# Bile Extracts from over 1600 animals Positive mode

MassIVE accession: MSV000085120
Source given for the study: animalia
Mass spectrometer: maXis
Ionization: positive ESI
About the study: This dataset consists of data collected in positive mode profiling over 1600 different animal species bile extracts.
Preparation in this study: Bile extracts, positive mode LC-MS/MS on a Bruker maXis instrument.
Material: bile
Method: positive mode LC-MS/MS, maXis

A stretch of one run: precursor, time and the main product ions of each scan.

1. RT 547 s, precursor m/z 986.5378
146.959 44
146.984 395
184.071 117
273.158 41
415.035 36
529.820 43
577.495 51
578.513 36
599.505 184
600.462 42
600.529 59
688.728 40
723.404 65
723.498 280
724.460 123
724.515 105
725.456 45
782.350 48
782.576 999
783.407 89
783.552 479
784.526 68
784.586 85
808.597 49

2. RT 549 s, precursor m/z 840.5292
123.124 42
137.119 45
146.984 502
164.996 78
184.074 999
185.069 67
239.235 39
467.232 73
478.275 36
577.523 109
578.517 47
587.515 41
599.407 35
599.494 277
600.506 135
655.627 44
723.416 59
723.506 378
724.499 94
725.513 55
726.532 39
756.536 42
781.565 38
782.569 437
783.404 43
783.571 329
785.519 41
808.580 48

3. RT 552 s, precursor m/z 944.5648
146.981 679
164.996 146
328.308 71
421.237 144
468.258 98
599.466 144
603.428 60
603.537 152
625.319 75
625.451 97
625.519 416
625.594 62
626.524 163
627.539 95
687.533 71
723.486 77
723.527 60
749.511 297
750.493 288
757.564 66
782.557 240
783.562 132
808.305 84
808.585 999
809.409 93
809.578 468
810.585 66
810.624 107

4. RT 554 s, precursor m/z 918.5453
146.943 52
146.984 556
147.989 33
164.999 34
184.072 53
367.236 58
467.241 52
577.505 141
578.531 51
599.499 521
600.504 144
601.499 57
661.514 49
723.494 429
724.504 158
725.497 96
749.501 42
780.574 50
782.277 40
782.348 57
782.571 999
783.427 36
783.571 437
784.498 60
784.580 96
808.589 47
851.531 41
915.701 82

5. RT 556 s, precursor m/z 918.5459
109.100 23
146.982 596
265.257 24
365.231 22
367.246 54
368.235 27
526.333 27
577.467 78
577.518 225
578.515 93
599.445 107
599.497 267
600.499 144
661.493 23
723.491 428
724.500 113
725.434 23
725.495 48
782.393 41
782.561 999
783.377 31
783.565 442
784.558 93
808.587 46
809.584 28
915.679 24
915.724 30
916.743 23

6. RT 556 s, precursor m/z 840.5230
146.981 812
147.989 62
164.988 72
184.072 999
185.058 55
185.080 143
573.492 106
577.508 152
597.459 53
599.496 231
600.454 78
600.508 81
723.392 54
723.496 283
724.493 138
756.504 61
756.548 63
757.547 67
782.409 60
782.562 551
783.510 141
783.574 242
784.596 110
809.560 49
836.608 52
837.614 59
838.624 49
840.529 64

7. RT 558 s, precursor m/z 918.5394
146.982 519
184.071 28
367.247 34
577.455 55
577.516 133
578.511 51
599.501 287
600.499 153
661.498 38
723.285 30
723.333 33
723.386 48
723.494 474
724.386 31
724.496 185
725.504 47
756.550 31
782.322 39
782.393 49
782.566 999
783.389 33
783.567 386
784.447 36
784.578 148
785.513 29
785.584 47
808.561 32
850.549 25

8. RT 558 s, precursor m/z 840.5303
146.982 999
149.137 45
164.990 71
184.074 769
185.077 83
441.236 44
467.225 59
577.524 164
578.511 109
599.398 91
599.499 450
600.507 168
723.350 47
723.488 351
724.496 103
725.511 58
756.554 62
757.500 54
757.556 48
768.544 43
770.554 74
781.549 58
782.562 698
783.417 57
783.548 231
783.584 246
784.574 136
837.623 45

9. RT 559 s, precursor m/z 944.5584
146.982 633
164.986 104
184.079 56
367.249 90
467.267 85
603.531 93
604.531 122
625.462 123
625.510 413
626.523 127
661.502 59
723.483 86
724.505 63
749.497 540
750.474 82
750.518 182
751.519 98
756.528 117
782.577 220
783.556 108
808.464 131
808.584 999
809.492 76
809.589 506
810.588 133
811.568 64
941.711 65
941.765 74

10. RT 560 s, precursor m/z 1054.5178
146.982 199
578.508 41
599.504 92
626.506 47
702.544 36
723.481 259
724.504 97
782.330 35
782.567 999
783.577 351
784.578 121
808.587 72
809.530 34
809.594 52
850.445 34

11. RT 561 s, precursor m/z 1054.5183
146.977 117
184.077 39
577.506 97
599.494 125
600.511 34
625.506 36
723.401 46
723.493 372
724.464 95
725.527 35
749.494 40
756.560 72
757.539 38
782.343 53
782.419 116
782.566 999
783.564 390
784.500 44
784.570 77
808.572 107
850.542 57
851.513 53

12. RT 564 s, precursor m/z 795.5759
95.088 75
146.954 86
146.982 924
184.073 999
185.075 75
560.494 110
577.507 56
578.520 63
599.495 213
600.506 146
611.502 111
625.517 176
626.523 131
723.496 281
724.497 200
735.490 80
735.526 74
736.491 92
737.521 120
738.513 88
739.480 72
749.506 254
750.512 143
751.519 85
782.559 810
783.577 271
784.569 132
793.620 56

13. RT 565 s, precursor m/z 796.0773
146.981 659
164.995 80
184.013 57
184.073 999
185.078 131
577.481 65
599.456 87
599.501 182
600.502 77
611.478 59
625.502 136
625.524 146
626.517 126
723.490 210
724.483 133
725.534 66
735.498 147
737.378 60
737.463 88
749.515 231
750.508 121
782.470 119
782.566 701
783.500 74
783.567 360
784.572 138
786.601 70
794.568 182

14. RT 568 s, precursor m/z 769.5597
146.981 422
164.007 35
184.028 45
184.074 999
185.076 93
573.499 68
577.510 61
585.442 36
585.483 36
587.510 51
599.449 51
599.503 92
600.515 36
697.477 61
698.641 75
699.659 43
709.498 99
711.503 105
712.490 38
723.494 100
724.515 61
756.501 63
756.555 155
757.527 61
757.575 75
760.571 99
761.583 50
769.564 73

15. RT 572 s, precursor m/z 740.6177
146.982 35
184.074 185
185.069 44
672.627 999
673.471 28
673.633 431
674.614 58
674.644 62
683.468 26
737.537 21

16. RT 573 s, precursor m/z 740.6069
164.004 33
184.065 55
185.083 34
186.071 45
559.478 27
671.518 22
672.624 999
673.627 536
674.582 58
674.638 113
737.568 21

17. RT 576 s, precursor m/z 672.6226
264.270 6
672.622 999

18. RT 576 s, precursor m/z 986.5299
146.979 217
158.961 39
164.992 35
184.039 35
184.067 43
337.103 64
360.028 38
577.517 99
599.497 174
600.474 60
600.506 106
601.504 34
723.400 47
723.497 285
724.491 112
725.490 64
781.530 33
781.571 30
782.566 999
783.433 65
783.564 434
784.494 33
784.574 74
785.563 32
808.602 35
809.581 31
850.533 37
851.541 50

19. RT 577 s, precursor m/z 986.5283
146.950 32
146.982 297
184.071 39
337.097 44
467.211 27
467.244 36
577.499 71
599.502 203
600.457 42
600.510 100
672.616 32
723.352 32
723.497 278
724.499 215
725.442 31
725.503 64
749.463 28
749.515 29
756.555 28
782.408 48
782.568 999
783.491 111
783.564 428
784.562 80
784.597 101
785.521 35
808.583 68
850.557 36

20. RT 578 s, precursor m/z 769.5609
146.981 531
184.071 999
185.077 72
551.489 42
563.513 46
565.532 62
573.487 85
577.444 55
577.475 39
577.513 65
585.427 40
585.486 62
587.519 79
588.488 43
599.402 35
599.499 130
600.500 45
697.470 110
698.642 36
709.445 64
709.493 72
710.472 39
711.478 41
723.484 69
724.475 51
756.523 73
760.584 47
769.567 65

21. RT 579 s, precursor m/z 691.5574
161.110 46
184.061 39
240.838 45
322.259 40
323.135 83
323.213 999
324.221 297
325.233 42
691.565 523

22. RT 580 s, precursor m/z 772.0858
146.982 347
184.017 28
184.073 999
441.234 34
577.515 42
587.457 29
587.499 58
599.505 101
600.487 28
603.535 28
697.476 81
699.645 28
709.425 29
709.474 59
711.450 33
723.466 49
724.507 45
756.536 89
757.539 78
760.523 47
760.586 102
761.592 41
768.496 32
768.550 60
769.534 33
769.571 49
770.500 49
770.567 136

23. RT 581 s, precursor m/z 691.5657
147.115 35
160.002 33
161.139 33
223.020 30
323.127 61
323.160 110
323.218 999
324.224 219
325.228 34
691.565 485

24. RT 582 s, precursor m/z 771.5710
146.982 331
147.987 41
184.073 999
185.057 41
185.076 67
563.502 35
573.479 53
577.496 72
599.449 40
599.493 85
600.496 31
697.482 70
698.498 39
705.554 40
709.534 34
710.471 34
711.483 91
712.506 33
723.490 105
724.482 63
756.544 107
757.551 135
760.600 97
761.600 86
768.541 69
768.602 44
769.561 59
771.568 46

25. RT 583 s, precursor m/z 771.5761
146.982 267
184.072 999
185.079 46
563.481 40
577.496 43
585.480 44
587.502 35
599.497 81
600.496 53
697.451 53
698.454 48
705.611 36
709.475 44
710.508 70
711.487 49
723.374 41
723.456 73
724.416 41
724.499 52
756.549 170
757.548 55
758.564 42
760.578 69
761.526 35
761.588 54
768.544 56
769.549 85
771.574 68

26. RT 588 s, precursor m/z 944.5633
146.982 555
158.965 107
226.950 676
603.488 69
603.531 101
605.550 59
625.513 377
626.524 127
627.508 58
627.539 62
672.631 126
723.502 69
724.498 61
749.416 68
749.506 524
750.396 55
750.504 219
751.519 89
782.571 183
783.588 65
808.428 79
808.582 999
809.499 101
809.579 446
810.595 219
811.592 86
941.739 61
942.767 55

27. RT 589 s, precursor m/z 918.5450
146.982 516
164.992 41
200.952 21
465.239 20
467.259 31
577.521 142
578.509 40
599.501 237
600.501 160
601.516 30
723.492 423
724.504 147
725.483 54
782.395 60
782.570 999
783.315 21
783.350 20
783.571 479
784.573 163
785.590 36

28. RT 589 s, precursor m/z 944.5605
146.982 775
158.964 231
226.951 581
294.943 55
599.495 59
603.552 80
604.530 73
625.414 76
625.519 202
626.466 99
626.525 204
627.547 69
723.514 72
749.513 512
750.441 66
750.510 152
751.520 176
756.552 63
782.525 70
782.581 222
783.538 54
784.584 52
808.481 98
808.587 999
809.454 52
809.584 540
810.588 183
820.598 57

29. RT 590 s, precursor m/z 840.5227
146.983 999
178.125 53
184.074 329
185.077 95
226.934 81
226.963 101
293.190 57
430.919 101
577.511 120
578.507 59
587.466 55
587.499 81
599.502 256
600.513 243
625.537 60
655.559 57
672.635 97
723.498 400
724.489 237
725.517 84
749.541 53
781.569 60
782.530 360
782.577 488
783.560 416
784.585 115
808.578 54
837.651 58

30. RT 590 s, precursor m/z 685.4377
685.437 999

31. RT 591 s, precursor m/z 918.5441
146.982 537
147.986 24
165.000 24
226.943 28
239.233 25
253.145 24
257.132 82
577.510 101
578.476 31
578.518 36
599.504 362
600.502 113
601.517 25
685.435 44
686.453 26
723.390 70
723.499 368
724.400 51
724.499 154
725.508 70
782.343 32
782.451 78
782.571 999
783.397 46
783.568 378
784.576 153
808.587 23
850.567 27

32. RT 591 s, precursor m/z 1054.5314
146.949 40
146.983 188
226.951 98
387.176 44
395.303 48
421.232 40
577.520 35
599.089 36
599.510 134
600.476 43
627.523 37
672.617 45
686.424 50
723.364 41
723.492 202
724.500 133
749.528 35
757.586 42
782.573 999
783.451 78
783.508 201
783.578 456
784.573 164
785.543 62
808.587 79
850.559 68
918.521 43

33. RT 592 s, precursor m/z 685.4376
685.199 11
685.438 999

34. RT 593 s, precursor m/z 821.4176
146.958 51
146.983 402
153.137 45
154.148 37
184.066 40
441.230 43
551.507 93
552.501 53
573.403 52
573.489 138
599.502 36
637.462 43
637.507 43
638.539 47
685.260 52
685.440 999
686.367 57
686.448 476
687.381 57
687.453 150
697.477 160
698.487 42
756.561 194
757.486 59
757.542 69
761.503 85
764.495 40
782.577 38

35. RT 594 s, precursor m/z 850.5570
146.982 771
147.987 20
164.991 46
185.117 34
239.239 26
441.206 24
467.239 32
526.319 26
577.520 191
578.521 82
599.501 460
600.342 21
600.501 210
601.523 28
723.495 510
724.432 55
724.502 214
725.491 75
782.567 999
783.393 22
783.573 494
784.579 129

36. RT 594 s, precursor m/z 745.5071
146.986 68
184.072 999
185.079 64
226.954 48
673.603 60
673.651 106
674.632 70
685.386 119
685.441 106
686.434 124
687.442 62

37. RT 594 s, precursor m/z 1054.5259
95.091 35
146.980 131
226.955 65
393.261 33
406.330 34
599.416 36
599.502 88
600.509 67
723.396 86
723.497 251
724.492 130
725.503 34
749.527 54
750.510 49
756.530 112
782.422 62
782.456 103
782.567 999
783.567 461
784.558 101
785.595 52
808.558 46
808.611 44
809.475 37
809.567 41
810.615 44
850.554 130
851.565 41

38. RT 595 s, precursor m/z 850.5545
146.981 842
147.975 24
164.990 61
185.109 23
216.927 20
441.237 24
467.260 54
577.511 235
578.518 87
599.502 518
600.505 171
601.506 42
723.342 37
723.490 529
724.382 25
724.496 252
725.504 54
782.388 48
782.439 69
782.567 999
783.566 536
784.561 109
785.590 25

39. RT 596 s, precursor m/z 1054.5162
146.982 317
216.914 38
226.953 147
577.530 36
589.539 32
599.500 81
600.499 81
601.510 37
625.502 32
723.477 221
723.507 202
724.499 115
725.498 51
726.531 40
756.551 67
780.554 38
782.392 55
782.569 999
783.570 394
784.512 59
784.561 133
785.581 46
808.531 40
808.577 46
809.579 40
810.604 47
850.542 52
918.530 49

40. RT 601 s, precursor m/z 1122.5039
146.982 104
184.073 46
216.911 34
270.972 31
430.896 36
454.878 33
599.451 57
599.500 67
600.490 50
723.486 166
725.497 33
749.502 50
756.506 61
782.329 36
782.409 67
782.569 999
783.401 42
783.572 414
784.496 34
784.575 97
808.532 112
808.584 152
809.589 102
810.591 65
811.614 39
850.531 68
851.568 57

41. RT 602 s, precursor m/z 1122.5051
146.980 122
184.071 52
216.919 48
226.934 63
270.978 52
599.455 52
599.512 83
600.498 48
723.424 68
723.477 291
724.477 67
725.508 105
750.492 49
756.549 97
757.557 63
782.390 56
782.561 999
783.567 738
784.569 301
785.580 64
808.514 56
808.559 104
808.608 148
809.563 94
810.594 59
822.599 51
850.531 103
852.543 63

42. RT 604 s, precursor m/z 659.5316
135.003 29
158.967 39
289.170 67
290.177 38
291.192 999
292.170 52
292.194 85
293.181 53
293.221 38
409.758 35
588.492 37
588.534 155
589.505 44
589.536 59
656.624 46
659.528 237

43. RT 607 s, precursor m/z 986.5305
146.983 336
164.995 30
226.960 26
577.507 39
578.508 56
599.501 127
600.400 30
600.499 95
625.498 24
723.382 36
723.495 328
724.497 155
725.496 35
756.537 26
782.368 35
782.428 63
782.571 999
783.329 25
783.567 500
784.463 22
784.582 113
785.568 47
808.564 23
808.606 39
809.581 32
824.565 25
850.538 38
851.539 29

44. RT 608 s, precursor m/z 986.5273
146.982 335
164.993 42
226.952 21
577.511 67
578.507 29
579.516 30
599.491 167
600.505 111
723.376 34
723.490 280
724.493 126
725.467 35
756.554 32
780.552 43
782.400 54
782.565 999
783.398 37
783.576 457
784.572 167
808.582 38
809.577 34
850.552 48
851.561 44

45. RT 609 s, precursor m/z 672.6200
175.156 52
200.944 65
216.917 52
239.239 59
265.165 58
303.190 148
312.289 52
388.158 53
672.624 999

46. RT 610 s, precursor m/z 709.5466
184.055 69
184.075 171
226.958 62
336.216 34
338.233 37
339.190 71
339.235 43
340.395 31
341.205 999
342.218 146
343.210 45
707.476 38
707.545 53
707.619 73
709.552 243

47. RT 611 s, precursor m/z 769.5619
146.981 350
164.005 62
164.987 42
184.072 999
185.075 61
226.951 175
294.940 41
362.917 44
491.381 42
551.462 51
573.457 50
587.491 66
599.489 72
697.460 129
698.441 79
709.444 90
709.516 86
711.483 73
723.442 62
723.482 95
724.480 68
725.496 51
756.511 103
756.545 108
757.550 111
760.524 47
760.580 80
761.586 81

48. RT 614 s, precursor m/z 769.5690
146.980 359
184.073 999
226.947 186
362.927 132
565.514 41
573.475 50
577.506 73
587.497 82
599.489 87
599.513 98
600.511 65
697.476 57
698.461 56
709.476 82
710.448 48
711.495 126
712.491 45
723.501 134
724.479 52
754.551 50
756.391 46
756.474 111
756.547 126
757.555 65
760.418 51
760.563 89
761.610 64
766.510 42

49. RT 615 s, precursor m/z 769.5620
101.069 50
134.996 51
146.982 433
184.072 999
185.078 61
196.067 66
226.951 190
564.516 44
577.491 51
577.535 47
585.494 122
586.494 48
587.503 107
599.457 57
599.495 90
635.545 45
697.473 72
698.506 61
709.477 90
711.503 112
723.493 93
756.521 115
756.560 140
757.519 108
758.559 51
760.594 122
766.569 64
769.555 88

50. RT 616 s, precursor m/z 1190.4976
146.982 115
184.075 123
270.970 51
577.453 46
577.514 75
599.501 81
625.516 101
723.485 153
724.493 99
749.456 78
749.505 117
750.510 82
751.524 47
756.492 68
756.548 88
760.552 46
782.573 999
783.570 527
784.575 111
808.584 421
809.505 44
809.586 212
810.603 113
850.550 88
850.583 124
851.501 46
851.540 44
852.523 53

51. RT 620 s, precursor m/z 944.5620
146.982 759
164.993 106
216.926 63
226.950 52
465.225 44
577.514 52
599.512 52
603.448 61
603.536 136
625.379 114
625.446 56
625.518 349
626.492 139
749.313 47
749.411 61
749.513 454
750.520 192
751.500 87
752.543 45
782.516 99
782.591 128
783.579 143
808.466 112
808.585 999
809.408 51
809.591 437
810.564 151
876.545 47
